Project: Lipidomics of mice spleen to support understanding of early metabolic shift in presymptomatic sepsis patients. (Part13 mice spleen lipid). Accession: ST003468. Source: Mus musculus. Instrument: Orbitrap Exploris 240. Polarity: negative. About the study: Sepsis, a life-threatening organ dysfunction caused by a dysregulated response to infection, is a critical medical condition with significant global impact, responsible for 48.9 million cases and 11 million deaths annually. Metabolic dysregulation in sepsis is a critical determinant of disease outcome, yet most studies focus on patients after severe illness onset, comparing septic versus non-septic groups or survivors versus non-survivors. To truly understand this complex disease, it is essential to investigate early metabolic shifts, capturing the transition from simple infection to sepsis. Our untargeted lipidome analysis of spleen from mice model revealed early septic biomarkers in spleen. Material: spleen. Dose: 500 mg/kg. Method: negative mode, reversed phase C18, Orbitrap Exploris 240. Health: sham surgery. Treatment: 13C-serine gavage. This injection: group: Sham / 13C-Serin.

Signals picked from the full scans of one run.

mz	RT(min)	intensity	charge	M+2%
1242.238	14.16	5.9e5	1	-
1241.237	14.16	4.7e5	-	-
996.078	14.16	4.6e5	1	58
995.077	14.16	4.3e5	-	-
1259.177	14.16	2.6e5	1	89
1344.161	14.16	2.5e5	1	-
1284.194	14.16	2.3e5	1	93
1361.209	14.16	2.3e5	-	-
874.698	14.16	1.8e5	-	-
1295.141	14.16	1.7e5	1	-
1283.194	14.16	1.5e5	-	-
1143.208	14.18	4.1e5	1	-
611.132	14.18	2.6e5	1	-
888.669	14.18	1.9e5	1	-
1265.228	14.19	1.1e6	-	-
1145.095	14.19	5.2e5	-	-
1145.204	14.19	4.9e5	1	-
1018.740	14.19	3.2e5	-	-
1193.100	14.19	3.1e5	-	-
1071.167	14.19	2.7e5	-	-
1191.103	14.19	2.4e5	1	-
1010.131	14.19	2.3e5	-	-
1073.166	14.19	2.0e5	-	-
1191.232	14.20	1.3e6	1	56
1100.195	14.20	9.2e5	1	47
1401.182	14.20	9.2e5	-	-
1146.095	14.20	6.7e5	1	63
1415.151	14.20	5.5e5	1	66
790.145	14.20	5.3e5	-	-
1058.244	14.20	4.7e5	-	-
203.082	14.20	4.1e5	-	-
671.099	14.20	3.0e5	1	-
1011.200	14.20	2.9e5	1	-
1011.128	14.20	2.5e5	-	-
1009.131	14.20	1.9e5	-	-
597.100	14.20	1.7e5	-	-
1207.067	14.20	1.6e5	-	-
787.073	14.20	1.6e5	-	-
1025.252	14.21	1.4e6	1	90
1354.192	14.21	1.3e6	1	91
298.047	14.21	9.0e5	-	-
1101.271	14.21	8.7e5	1	27
1322.536	14.21	6.9e5	1	-
951.233	14.21	4.4e5	1	77
299.044	14.21	3.9e5	-	-
729.177	14.21	2.7e5	1	-
440.889	14.21	2.6e5	-	-
330.837	14.21	2.6e5	-	-
1355.298	14.21	2.2e5	1	94
803.196	14.21	2.1e5	-	-
227.494	14.21	2.1e5	-	-
1266.140	14.21	2.0e5	-	-
609.557	14.21	1.9e5	-	-
330.588	14.21	1.9e5	-	-
1174.292	14.21	1.7e5	-	-
1347.322	14.22	9.6e5	1	-
1099.273	14.22	7.0e5	1	-
1324.114	14.22	6.1e5	1	44
1129.263	14.22	5.2e5	-	-
1335.303	14.22	4.8e5	1	-
1423.248	14.22	4.6e5	1	-
1407.184	14.22	4.1e5	1	-
446.085	14.22	3.5e5	-	-
1271.229	14.22	3.2e5	-	-
203.074	14.22	3.0e5	-	-
1375.246	14.22	2.8e5	1	65
1039.218	14.22	2.3e5	1	83
1353.300	14.22	2.1e5	-	-
1315.199	14.22	1.9e5	-	-
1473.123	14.22	1.8e5	1	-
1464.195	14.22	1.8e5	-	-
1434.316	14.22	1.7e5	1	-
927.677	14.23	8.8e5	1	-
1130.264	14.23	6.8e5	1	65
445.084	14.23	6.5e5	-	-
995.664	14.23	3.7e5	1	-
1334.303	14.23	2.7e5	-	-
817.157	14.23	2.3e5	1	65
1439.167	14.23	2.2e5	1	-
949.164	14.23	1.6e5	-	-
1337.271	14.24	5.9e5	-	-
849.661	14.24	2.5e5	1	-
1063.652	14.24	2.1e5	-	-
727.107	14.24	1.6e5	1	-
1410.215	14.25	1.1e6	1	-
1420.245	14.25	8.1e5	1	-
1462.207	14.25	3.8e5	1	-
1354.311	14.25	2.2e5	-	-
1245.244	14.25	1.9e5	1	-
685.543	14.26	4.6e5	1	-
803.105	14.26	3.2e5	-	-
1430.120	14.26	3.1e5	1	-
595.100	14.26	2.8e5	-	-
1452.262	14.26	2.2e5	-	-
1325.205	14.26	2.1e5	-	-
1288.185	14.26	2.0e5	1	-
1161.164	14.27	1.1e6	1	-
1363.209	14.27	8.5e5	-	-
1445.246	14.27	3.3e5	1	68
893.155	14.28	7.8e5	1	81
1313.192	14.28	4.4e5	-	-
1365.209	14.28	4.2e5	-	-
1416.150	14.28	3.9e5	-	-
1145.203	14.28	3.8e5	1	45
877.143	14.28	3.4e5	-	-
1326.199	14.28	3.0e5	-	-
1328.198	14.28	2.8e5	-	-
1241.238	14.28	1.5e5	1	-
1414.149	14.30	3.8e5	-	-
1482.145	14.30	2.5e5	1	78
804.106	14.30	2.2e5	-	-
805.104	14.30	1.9e5	1	-
371.901	14.30	1.5e5	-	-
1257.287	14.31	9.5e5	1	-
1278.211	14.31	7.9e5	1	47
1276.213	14.31	5.6e5	1	-
1258.153	14.31	5.6e5	1	74
1186.326	14.31	2.3e5	1	-
1244.244	14.31	2.2e5	-	-
1288.245	14.31	2.1e5	-	-
1185.325	14.31	1.9e5	-	-
938.685	14.31	1.9e5	1	-
1481.144	14.31	1.6e5	-	-
743.604	14.31	1.6e5	-	-
1268.176	14.32	1.2e6	1	72
1256.149	14.32	2.3e5	1	-
1308.277	14.34	3.2e5	1	58
1307.276	14.34	2.4e5	-	-
207.837	14.36	1.6e5	-	-
1343.161	14.37	3.1e5	-	-
1384.277	14.37	2.1e5	1	77
705.597	14.38	6.8e5	1	15
781.507	14.38	5.5e5	1	36
771.478	14.38	5.5e5	1	77
791.536	14.38	4.3e5	1	19
1413.149	14.38	3.4e5	-	-
1330.209	14.38	2.7e5	1	55
806.595	14.38	2.6e5	1	36
859.523	14.38	1.5e5	-	-
1421.175	14.39	6.4e5	1	-
1345.160	14.39	5.9e5	1	67
221.025	14.39	2.1e5	-	-
219.845	14.39	1.9e5	-	-
1281.281	14.39	1.6e5	1	-
924.674	14.40	1.1e6	1	20
656.575	14.40	7.7e5	1	40
992.661	14.40	3.9e5	1	-
1344.161	14.40	3.8e5	-	-
734.591	14.40	3.3e5	-	-
1314.199	14.40	2.5e5	-	-
1437.211	14.40	1.8e5	1	-
1358.281	14.40	1.6e5	1	38
846.658	14.42	1.2e6	1	45
873.676	14.42	4.7e5	1	-
1371.161	14.42	4.4e5	1	69
1301.245	14.43	4.3e5	1	-
1224.227	14.43	3.7e5	1	67
1223.226	14.43	2.7e5	-	-
743.139	14.44	6.3e5	-	-
1268.231	14.44	3.5e5	-	-
1490.227	14.44	3.2e5	-	-
1427.118	14.44	1.9e5	-	-
1404.231	14.44	1.9e5	1	-
1353.192	14.45	1.0e6	-	-
1277.100	14.45	8.4e5	-	-
1357.188	14.45	7.8e5	1	27
1409.326	14.45	5.1e5	1	79
875.145	14.45	4.6e5	1	50
1396.527	14.45	4.4e5	-	-
1193.235	14.45	4.1e5	1	-
1429.115	14.45	4.1e5	-	-
1342.264	14.45	3.3e5	1	39
299.044	14.45	3.1e5	-	-
1264.140	14.45	2.9e5	1	67
1408.324	14.45	2.7e5	-	-
1357.280	14.45	2.5e5	-	-
368.889	14.45	2.1e5	-	-
951.232	14.45	1.7e5	-	-
349.592	14.45	1.6e5	-	-
372.901	14.45	1.6e5	-	-
1413.160	14.45	1.5e5	-	-
241.056	14.46	1.3e6	-	-
387.097	14.46	1.3e6	1	23
1099.272	14.46	1.1e6	1	84
1233.257	14.46	1.0e6	-	-
966.194	14.46	9.8e5	1	49
965.194	14.46	9.1e5	-	-
1368.151	14.46	8.6e5	1	94
1457.202	14.46	6.6e5	1	-
1174.291	14.46	6.5e5	1	42
1421.345	14.46	6.2e5	1	-
1367.149	14.46	6.1e5	-	-
1396.573	14.46	5.7e5	-	-
298.047	14.46	5.3e5	-	-
1398.572	14.46	4.3e5	-	-
1173.289	14.46	4.3e5	-	-
1395.572	14.46	4.0e5	-	-
1026.253	14.46	3.6e5	1	58
1025.250	14.46	3.4e5	-	-
446.905	14.46	2.9e5	-	-
877.215	14.46	2.8e5	1	80
203.074	14.46	2.5e5	-	-
1443.236	14.46	2.2e5	1	-
803.196	14.46	2.2e5	1	-
1149.093	14.46	2.0e5	-	-
349.342	14.46	1.8e5	-	-
201.071	14.46	1.7e5	-	-
952.236	14.46	1.7e5	-	-
650.867	14.46	1.6e5	-	-
1234.257	14.47	1.4e6	1	68
203.087	14.47	5.9e5	-	-
1269.229	14.47	2.6e5	-	-
1494.262	14.47	2.5e5	1	-
508.876	14.47	1.9e5	-	-
206.997	14.47	1.8e5	-	-
1484.235	14.48	7.1e5	1	-
1341.263	14.48	6.1e5	-	-
1427.342	14.48	2.4e5	-	-
1474.207	14.49	7.5e5	1	-
1254.216	14.49	3.0e5	-	-
1382.110	14.54	2.4e5	-	-
1285.194	14.55	1.0e6	1	59
1361.208	14.55	7.1e5	1	-
1283.194	14.55	5.9e5	1	-
1384.110	14.55	4.8e5	1	61
1383.112	14.55	3.4e5	-	-
1374.081	14.55	2.5e5	1	67
1373.080	14.55	1.6e5	-	-
1316.205	14.55	1.6e5	-	-
1444.077	14.56	2.1e5	1	79
1427.150	14.56	1.9e5	-	-
1306.205	14.56	1.6e5	-	-
711.626	14.56	1.5e5	-	-
694.635	14.57	6.4e5	1	29
1313.210	14.57	4.9e5	1	51
684.607	14.58	2.6e5	1	35
1427.338	14.59	1.9e5	1	47
1261.343	14.59	1.9e5	1	-
1164.161	14.59	1.5e5	-	-
1342.193	14.60	1.2e6	1	78
1331.306	14.60	6.4e5	1	-
1340.190	14.60	6.3e5	1	-
1332.173	14.60	5.4e5	1	88
1354.225	14.60	4.4e5	-	-
1350.233	14.60	4.3e5	1	-
1116.212	14.60	3.0e5	-	-
339.200	14.60	2.5e5	-	-
1360.264	14.60	1.8e5	-	-
1101.199	14.61	4.2e5	1	24
1383.296	14.61	2.7e5	1	73
1330.172	14.61	2.7e5	1	-
748.402	14.61	2.6e5	1	-
1382.304	14.61	1.8e5	-	-
1225.226	14.62	5.1e5	1	60
1301.244	14.62	4.7e5	1	-
1223.228	14.62	3.7e5	1	-
1323.142	14.63	1.7e5	1	-
697.610	14.65	1.5e5	-	-
670.591	14.66	3.4e5	1	26
226.966	14.66	2.4e5	-	-
576.863	14.66	1.8e5	-	-
240.058	14.68	1.2e6	1	-
241.056	14.68	9.6e5	-	-
242.943	14.68	8.4e5	-	-
387.097	14.68	5.6e5	1	-
1472.609	14.68	3.4e5	-	-
1470.610	14.68	3.4e5	2	-
1483.344	14.68	3.3e5	1	100
877.215	14.68	3.2e5	1	64
951.234	14.68	3.2e5	1	59
1495.361	14.68	2.5e5	1	-
1470.563	14.68	2.5e5	1	88
1247.306	14.68	2.4e5	1	-
1099.273	14.68	2.4e5	1	-
1482.343	14.68	2.0e5	-	-
954.234	14.68	1.8e5	-	-
362.941	14.68	1.7e5	-	-
294.953	14.68	1.7e5	-	-
1174.290	14.69	1.0e6	1	73
1173.289	14.69	7.1e5	-	-
203.087	14.69	4.6e5	-	-
310.931	14.69	4.0e5	-	-
1237.146	14.69	3.5e5	1	-
1223.131	14.69	3.3e5	-	-
288.937	14.69	3.2e5	-	-
1101.272	14.69	2.9e5	1	-
514.893	14.69	2.8e5	-	-
1235.147	14.69	2.7e5	-	-
1381.221	14.69	2.6e5	1	-
582.880	14.69	2.2e5	-	-
203.074	14.69	2.1e5	-	-
1025.252	14.69	1.5e5	1	72
1312.184	14.70	5.4e5	-	-
743.139	14.71	1.4e6	1	49
1429.118	14.71	2.5e5	-	-
1375.245	14.74	2.9e5	1	57
1436.211	14.74	2.6e5	1	73
1374.247	14.74	2.1e5	-	-
1451.261	14.74	2.1e5	1	-
1288.283	14.74	1.5e5	1	76
1312.206	14.75	4.4e5	-	-
1298.169	14.75	2.7e5	1	70
1297.171	14.75	1.6e5	-	-
1499.159	14.76	2.3e5	-	-
1433.211	14.76	1.7e5	1	-
1435.211	14.77	2.9e5	-	-
1428.118	14.77	2.2e5	-	-
1439.193	14.78	4.0e5	-	-
713.574	14.78	3.3e5	1	-
784.403	14.78	2.3e5	1	105
219.845	14.78	2.0e5	-	-
794.432	14.78	1.8e5	1	54
261.892	14.78	1.6e5	-	-
207.837	14.78	1.6e5	-	-
1464.212	14.78	1.5e5	-	-
1173.289	14.81	3.6e5	1	108
1301.245	14.82	5.8e5	1	-
1306.220	14.82	2.0e5	-	-
1225.226	14.83	5.7e5	1	65
1223.228	14.83	4.0e5	1	-
1278.300	14.83	1.5e5	1	71
1098.201	14.84	1.3e6	1	65
1097.201	14.84	1.1e6	-	-
1416.223	14.84	9.7e5	1	80
1414.225	14.84	5.2e5	1	-
1405.325	14.84	4.7e5	1	-
1287.193	14.84	4.0e5	-	-
875.145	14.84	3.4e5	-	-
1406.193	14.84	3.4e5	1	93
1313.210	14.84	3.2e5	-	-
1424.252	14.84	3.2e5	1	-
804.106	14.84	2.6e5	1	39
1405.199	14.84	1.7e5	-	-
1255.225	14.84	1.5e5	1	42
1088.127	14.85	3.8e5	1	-
1283.194	14.85	3.6e5	1	-
1371.149	14.85	3.6e5	1	-
876.146	14.85	3.1e5	1	49
803.105	14.85	2.9e5	-	-
1457.313	14.85	1.9e5	1	-
1440.192	14.86	5.4e5	1	-
1085.128	14.86	5.3e5	-	-
1368.149	14.86	5.1e5	-	-
1026.162	14.86	4.8e5	1	-
1025.161	14.86	4.4e5	-	-
1367.144	14.86	3.7e5	-	-
1029.159	14.86	1.8e5	1	-
1252.216	14.87	1.2e6	1	-
297.047	14.88	1.3e6	-	-
225.025	14.88	1.1e6	-	-
1488.288	14.88	2.6e5	1	91
952.234	14.88	2.1e5	1	49
299.044	14.88	2.0e5	-	-
951.232	14.88	1.9e5	-	-
1337.268	14.89	1.4e6	-	-
743.139	14.89	7.2e5	-	-
240.059	14.89	3.7e5	-	-
241.056	14.89	3.2e5	-	-
298.047	14.89	3.1e5	-	-
1025.251	14.89	1.9e5	1	97
1487.288	14.89	1.5e5	-	-
684.606	14.91	7.0e5	1	41
1442.190	14.91	5.5e5	1	37
711.625	14.91	3.5e5	1	16
762.623	14.93	1.7e5	1	-
1374.247	14.94	1.7e5	1	-
1452.262	14.95	2.4e5	1	-
1175.289	14.96	3.2e5	-	-
1173.290	14.96	3.2e5	-	-
1252.237	14.96	2.1e5	1	45
1455.259	14.96	1.6e5	1	-
1302.245	14.97	3.5e5	-	-
1225.227	14.97	2.7e5	1	68
461.116	14.97	2.6e5	1	30
1223.228	14.97	1.8e5	1	-
1241.277	14.97	1.8e5	1	108
1165.259	14.97	1.7e5	1	66
1380.225	14.98	1.7e5	-	-
1372.195	14.99	2.6e5	-	-
1373.177	14.99	1.7e5	1	-
1371.199	14.99	1.6e5	-	-
219.845	15.02	1.6e5	-	-
1379.229	15.05	1.6e5	-	-
743.139	15.06	8.7e5	1	47
965.194	15.06	1.6e5	1	-
224.027	15.07	9.0e5	1	-
1280.300	15.07	2.7e5	1	-
1322.329	15.07	2.1e5	1	77
240.059	15.07	2.1e5	-	-
1026.253	15.07	1.9e5	1	44
1487.289	15.07	1.8e5	1	-
241.057	15.07	1.8e5	-	-
313.078	15.08	1.2e6	1	14
297.047	15.08	8.1e5	-	-
225.025	15.08	7.0e5	-	-
1277.301	15.08	3.2e5	1	-
1491.283	15.08	2.0e5	-	-
1025.252	15.08	1.6e5	-	-
1421.949	15.17	7.3e5	1	43
1471.961	15.17	5.1e5	1	46
